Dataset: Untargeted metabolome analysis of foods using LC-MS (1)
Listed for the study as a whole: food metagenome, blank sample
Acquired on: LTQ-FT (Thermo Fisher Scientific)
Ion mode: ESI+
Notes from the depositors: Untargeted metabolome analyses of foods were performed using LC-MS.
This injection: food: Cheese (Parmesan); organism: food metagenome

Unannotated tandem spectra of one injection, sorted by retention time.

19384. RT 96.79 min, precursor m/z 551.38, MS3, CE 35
very strong:
495.386

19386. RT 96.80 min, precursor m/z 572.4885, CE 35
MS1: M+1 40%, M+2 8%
very strong:
439.411
strong:
327.342 383.340
medium:
299.320 411.391
weak:
355.391

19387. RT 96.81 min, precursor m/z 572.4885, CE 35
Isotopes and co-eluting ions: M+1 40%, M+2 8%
very strong:
439.391
strong:
327.267 440.506
medium:
299.183 328.283 383.334 411.394
weak:
300.299 355.289 384.465 412.391

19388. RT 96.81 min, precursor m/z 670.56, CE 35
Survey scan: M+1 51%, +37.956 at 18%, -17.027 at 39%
very strong:
565.510
strong:
653.019
medium:
355.308 383.453 397.327 425.414 537.566
weak:
411.116 652.040

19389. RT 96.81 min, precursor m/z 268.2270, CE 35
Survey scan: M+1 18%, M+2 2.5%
very strong:
236.287
strong:
250.289
medium:
125.038 194.212
weak:
158.073 221.905 227.013

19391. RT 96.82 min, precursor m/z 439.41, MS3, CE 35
very strong:
155.017 210.935
strong:
239.113
medium:
136.853 183.034
weak:
126.972 193.072 229.059 231.221

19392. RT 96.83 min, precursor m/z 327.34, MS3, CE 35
very strong:
154.922
medium:
98.854
weak:
94.876 137.131

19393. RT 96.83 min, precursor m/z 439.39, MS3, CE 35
very strong:
155.073 211.112
medium:
137.124 183.183 239.207
weak:
221.460

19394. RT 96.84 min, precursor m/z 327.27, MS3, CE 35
very strong:
154.982
medium:
98.884
weak:
173.064

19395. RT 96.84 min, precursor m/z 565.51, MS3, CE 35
very strong:
253.211
strong:
175.212 245.295 263.345 281.286
medium:
177.238 178.896 211.159 225.391 299.029
weak:
165.183 168.926 185.173 207.232 219.119 235.218 268.589 271.493

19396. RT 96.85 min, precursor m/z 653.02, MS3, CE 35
very strong:
510.910 552.724
strong:
431.311 619.855

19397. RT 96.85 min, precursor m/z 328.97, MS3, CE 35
very strong:
273.030
strong:
217.022 268.851
medium:
156.943 212.998
weak:
138.966 172.690
